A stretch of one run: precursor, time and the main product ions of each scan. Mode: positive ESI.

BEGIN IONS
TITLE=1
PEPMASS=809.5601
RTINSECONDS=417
809.560 100
806.610 1
805.608 1
184.072 5
END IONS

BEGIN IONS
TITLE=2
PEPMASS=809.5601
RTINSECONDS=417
809.560 100
806.612 1
805.606 2
184.073 2
END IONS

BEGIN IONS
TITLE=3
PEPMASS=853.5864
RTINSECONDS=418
853.586 100
850.638 1
849.635 1
END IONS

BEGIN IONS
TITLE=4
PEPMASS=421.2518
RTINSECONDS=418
421.252 100
381.120 5
337.091 3
324.140 2
323.142 17
322.147 2
319.084 1
293.067 4
270.110 2
257.103 2
249.039 9
248.096 2
248.034 2
235.092 2
226.085 7
222.019 1
207.013 1
205.015 7
204.072 10
204.008 1
203.072 1
182.948 3
182.057 10
178.999 4
160.987 2
160.045 9
147.037 10
139.028 1
138.032 9
133.086 2
113.130 1
99.116 1
89.058 3
85.099 1
END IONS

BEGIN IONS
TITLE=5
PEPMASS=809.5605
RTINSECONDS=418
809.560 100
806.611 1
805.609 2
184.072 2
END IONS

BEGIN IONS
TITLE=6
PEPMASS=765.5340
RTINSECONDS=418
765.534 100
762.588 1
435.354 1
434.304 1
END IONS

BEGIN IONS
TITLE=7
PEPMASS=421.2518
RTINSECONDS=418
421.252 100
381.115 3
337.094 5
324.148 3
323.142 18
313.273 3
295.080 2
293.067 5
275.056 2
270.109 1
257.108 2
249.041 6
248.097 3
235.089 3
226.083 6
223.024 2
205.013 4
204.071 11
204.009 3
203.076 2
184.946 2
182.949 15
182.058 9
180.003 2
179.000 2
160.987 2
160.044 9
158.973 2
147.037 10
146.039 2
139.035 2
138.032 12
134.929 2
133.087 2
89.060 3
85.101 4
END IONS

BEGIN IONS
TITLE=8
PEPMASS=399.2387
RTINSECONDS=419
399.238 100
397.376 2
382.117 2
381.118 6
377.001 1
366.997 1
337.093 5
311.292 8
302.131 3
301.128 23
300.130 1
293.066 9
275.056 2
257.102 1
251.043 1
249.041 10
248.095 2
248.036 3
235.091 3
226.085 3
205.015 11
204.070 11
203.003 1
182.058 11
178.998 4
161.047 2
160.990 3
160.045 13
147.037 14
138.032 10
116.962 1
115.960 3
89.060 3
85.100 4
END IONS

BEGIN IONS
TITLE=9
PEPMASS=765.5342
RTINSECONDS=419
765.534 100
762.587 1
761.581 1
END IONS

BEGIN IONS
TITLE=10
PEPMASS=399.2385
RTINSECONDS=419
399.238 100
381.118 5
377.001 2
367.000 1
337.097 6
319.077 1
312.300 1
311.293 6
302.129 3
301.128 23
300.130 2
293.065 6
279.115 1
257.106 2
249.040 12
248.096 1
235.089 2
231.030 1
226.083 4
205.016 9
204.073 8
202.999 1
182.059 10
181.062 1
178.999 2
176.982 1
161.047 1
160.987 1
160.045 10
147.038 8
138.031 10
115.959 1
113.131 1
89.058 2
85.102 1
END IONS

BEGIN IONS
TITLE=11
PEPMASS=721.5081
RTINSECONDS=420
721.508 100
718.559 1
END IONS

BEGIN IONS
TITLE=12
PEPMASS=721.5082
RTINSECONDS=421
721.508 100
END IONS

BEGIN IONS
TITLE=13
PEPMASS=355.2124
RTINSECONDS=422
355.213 100
353.349 10
338.094 2
337.092 7
333.194 2
324.196 2
293.068 13
292.067 2
291.071 2
258.101 4
257.102 40
256.103 4
250.044 3
249.043 15
248.033 3
235.091 2
227.087 2
207.019 2
205.013 17
204.073 4
202.998 2
183.055 2
182.059 5
178.998 4
176.982 2
160.988 5
160.044 8
147.036 6
138.030 9
116.964 2
90.056 4
89.061 2
85.100 7
END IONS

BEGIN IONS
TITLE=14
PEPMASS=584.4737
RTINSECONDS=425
584.473 100
569.447 3
568.449 23
567.447 66
547.305 2
524.425 7
523.419 19
372.230 2
371.230 7
329.307 4
327.201 2
289.172 2
285.277 7
265.165 3
241.254 3
221.138 4
177.112 10
134.089 2
133.085 21
90.061 2
89.059 21
85.100 3
END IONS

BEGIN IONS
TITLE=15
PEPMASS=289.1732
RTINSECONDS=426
289.173 100
277.067 1
275.056 2
267.158 1
256.141 1
251.069 1
251.035 1
250.049 2
249.042 16
248.031 1
247.029 2
245.140 1
233.046 1
231.027 2
222.014 1
207.016 2
206.022 1
205.015 11
203.013 3
191.063 3
180.995 1
180.004 1
178.999 6
176.982 1
162.996 1
160.987 4
158.975 1
134.974 1
132.954 1
116.961 3
114.965 1
113.129 1
85.101 6
END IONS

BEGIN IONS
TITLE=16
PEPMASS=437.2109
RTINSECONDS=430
437.212 21
435.369 6
435.312 5
434.808 5
425.803 4
402.238 21
401.234 100
399.244 4
375.217 15
357.205 6
331.193 7
239.149 6
205.014 13
178.999 5
177.111 3
133.087 10
116.962 4
89.059 9
END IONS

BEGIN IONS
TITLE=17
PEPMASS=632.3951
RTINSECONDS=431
632.392 100
630.735 14
630.401 16
630.057 6
629.410 6
628.909 6
628.700 2
625.412 2
625.066 2
624.732 5
616.681 2
366.265 4
289.160 2
254.140 3
249.040 2
232.127 5
210.117 3
204.076 2
188.099 4
177.112 6
166.089 4
160.045 4
147.039 3
144.077 2
138.030 2
137.034 2
133.085 9
89.059 8
85.100 2
END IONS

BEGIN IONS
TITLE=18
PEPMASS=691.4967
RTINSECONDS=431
691.495 100
689.440 2
688.670 1
688.457 1
681.024 1
680.035 1
677.713 1
672.725 1
665.902 1
630.250 1
619.073 1
573.965 1
539.375 1
539.322 1
527.312 2
492.285 1
481.355 1
445.281 1
435.253 1
405.836 1
401.250 1
395.174 1
393.178 2
391.297 2
375.216 1
369.296 1
343.159 1
331.188 1
311.290 1
305.944 1
282.273 1
280.999 1
260.111 1
184.071 1
181.131 1
174.971 1
END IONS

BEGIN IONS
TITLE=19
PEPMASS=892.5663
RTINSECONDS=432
892.566 100
890.738 1
890.591 16
890.090 15
889.642 1
889.558 2
888.610 1
888.544 1
888.103 1
881.593 1
859.551 1
639.361 1
546.427 1
542.393 1
487.347 1
377.215 1
333.186 1
322.244 1
284.267 1
283.261 4
254.141 1
249.039 1
221.138 1
204.079 1
177.110 1
147.039 1
144.077 2
133.087 1
90.061 1
89.057 2
END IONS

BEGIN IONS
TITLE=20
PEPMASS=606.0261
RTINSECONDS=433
606.027 26
604.447 31
604.380 6
604.045 10
603.712 25
603.443 67
603.376 61
603.042 100
602.707 70
204.071 3
188.101 3
138.030 5
END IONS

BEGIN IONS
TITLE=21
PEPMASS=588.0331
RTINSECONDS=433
588.033 100
586.367 7
586.022 7
585.388 5
584.888 4
584.363 2
581.034 4
580.704 4
506.283 2
377.213 2
333.191 2
309.178 2
276.157 2
254.142 2
249.038 3
232.129 5
221.133 2
210.113 3
205.016 3
188.101 4
182.060 2
177.112 7
166.088 3
160.988 2
147.037 2
144.079 3
138.033 3
133.084 5
124.081 2
89.060 6
END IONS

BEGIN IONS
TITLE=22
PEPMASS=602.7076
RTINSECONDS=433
602.707 100
601.047 8
600.696 3
600.493 2
599.675 2
599.408 4
599.341 2
599.026 3
595.713 4
595.376 3
587.653 6
587.320 7
585.005 3
584.674 5
584.342 8
584.016 4
249.039 3
235.794 2
232.132 2
210.114 3
205.017 3
204.071 4
188.101 2
177.111 4
166.088 7
160.042 3
147.039 4
144.075 3
138.032 3
133.085 8
124.077 3
89.060 6
85.100 2
END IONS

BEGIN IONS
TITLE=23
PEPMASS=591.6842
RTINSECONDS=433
591.684 47
589.703 6
589.428 22
589.375 10
589.035 43
588.702 80
588.368 100
588.031 21
377.214 6
249.041 4
232.127 3
205.016 4
204.072 7
182.058 5
177.112 5
160.044 9
147.037 6
138.032 5
133.085 9
89.060 5
END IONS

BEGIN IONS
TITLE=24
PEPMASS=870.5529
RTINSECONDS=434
870.552 100
868.580 18
868.075 16
867.603 6
867.549 5
867.104 1
866.545 1
860.054 1
844.979 1
844.505 1
843.997 1
843.493 2
843.003 1
838.062 1
837.544 2
633.933 1
574.314 1
538.254 1
507.280 1
478.267 1
447.336 2
446.337 12
424.356 1
331.169 1
283.290 1
283.262 4
221.140 1
184.068 1
180.995 1
177.121 1
133.088 1
89.060 1
END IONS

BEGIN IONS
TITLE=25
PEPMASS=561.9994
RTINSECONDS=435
561.999 38
560.422 33
560.354 10
560.021 4
559.683 18
559.417 100
559.350 47
559.015 73
558.680 49
160.043 3
147.037 3
138.032 6
133.085 6
89.060 4
END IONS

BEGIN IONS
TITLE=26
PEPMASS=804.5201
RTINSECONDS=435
804.513 100
802.535 17
802.035 16
801.496 1
794.020 1
793.516 1
785.555 1
551.301 1
357.339 1
313.308 1
287.175 1
284.267 1
283.263 4
265.164 1
221.138 2
199.125 1
184.074 2
177.112 2
175.095 1
166.091 1
155.099 1
133.085 4
117.091 1
89.060 3
87.045 1
END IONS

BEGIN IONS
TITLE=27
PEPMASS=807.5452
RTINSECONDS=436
807.545 51
806.018 16
805.517 46
805.014 87
804.514 100
184.072 5
END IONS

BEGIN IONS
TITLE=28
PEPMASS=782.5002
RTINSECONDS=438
782.501 100
780.525 14
780.021 16
779.551 7
772.518 1
772.019 1
771.515 1
751.428 1
749.992 1
749.499 1
551.309 1
513.207 1
507.279 1
419.324 1
377.213 1
249.037 1
221.136 1
184.071 1
182.059 1
177.110 1
166.091 1
144.072 1
133.084 2
89.059 2
END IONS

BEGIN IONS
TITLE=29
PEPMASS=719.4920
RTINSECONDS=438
719.492 100
717.959 1
717.464 3
716.962 7
716.462 7
463.248 1
284.263 1
265.165 1
221.138 1
177.111 1
133.084 1
89.059 1
END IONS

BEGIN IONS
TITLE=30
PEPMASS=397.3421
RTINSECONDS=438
397.343 89
132.084 6
131.081 100
114.054 36
113.070 4
END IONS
